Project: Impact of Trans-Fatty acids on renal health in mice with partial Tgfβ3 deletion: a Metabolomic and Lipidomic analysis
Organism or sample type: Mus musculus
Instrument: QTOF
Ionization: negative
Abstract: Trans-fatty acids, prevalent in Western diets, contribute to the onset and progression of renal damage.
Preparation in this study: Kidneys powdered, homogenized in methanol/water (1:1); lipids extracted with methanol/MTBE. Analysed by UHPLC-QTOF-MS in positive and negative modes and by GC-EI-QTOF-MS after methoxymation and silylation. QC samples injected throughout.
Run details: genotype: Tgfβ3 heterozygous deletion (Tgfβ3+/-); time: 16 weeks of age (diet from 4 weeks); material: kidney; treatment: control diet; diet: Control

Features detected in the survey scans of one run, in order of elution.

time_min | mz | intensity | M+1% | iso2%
3.88 | 371.220 | 2.9e3 | - | -
3.88 | 389.210 | 2.4e3 | - | -
3.88 | 505.205 | 2.2e3 | 49 | -
3.88 | 439.134 | 2.1e3 | - | -
3.88 | 466.166 | 2.0e3 | 43 | -
3.88 | 491.187 | 1.8e3 | - | -
3.88 | 433.191 | 1.7e3 | - | -
3.88 | 415.135 | 1.7e3 | - | -
3.88 | 529.205 | 1.7e3 | 36 | -
3.88 | 409.191 | 1.5e3 | - | -
3.88 | 479.207 | 1.5e3 | - | -
3.88 | 516.186 | 1.5e3 | - | -
3.88 | 484.212 | 1.3e3 | - | -
3.88 | 460.132 | 1.3e3 | - | -
3.88 | 508.212 | 1.2e3 | - | -
3.88 | 752.396 | 1.2e3 | - | -
3.88 | 571.095 | 1.1e3 | - | -
3.88 | 442.164 | 1.1e3 | - | -
3.88 | 517.150 | 1.0e3 | - | -
3.88 | 723.439 | 1.0e3 | - | -
3.88 | 441.134 | 9.9e2 | - | -
3.88 | 425.229 | 9.7e2 | - | -
3.88 | 534.159 | 9.6e2 | - | -
3.90 | 427.229 | 3.4e3 | 23 | -
3.90 | 713.284 | 2.0e3 | 64 | -
3.90 | 642.216 | 1.6e3 | 54 | -
3.90 | 387.212 | 1.6e3 | - | -
3.90 | 487.232 | 1.4e3 | - | -
3.90 | 493.152 | 1.4e3 | - | -
3.90 | 347.221 | 1.3e3 | - | -
3.90 | 473.282 | 1.2e3 | - | -
3.90 | 405.173 | 1.2e3 | - | -
3.90 | 381.173 | 1.2e3 | - | -
3.90 | 485.226 | 1.1e3 | - | -
3.92 | 618.217 | 2.3e3 | 59 | 29
3.93 | 668.411 | 1.5e3 | - | -
3.93 | 699.309 | 1.0e3 | - | -
3.95 | 620.333 | 1.9e3 | 38 | -
3.95 | 736.274 | 1.1e3 | - | -
3.97 | 668.286 | 1.8e3 | 45 | -
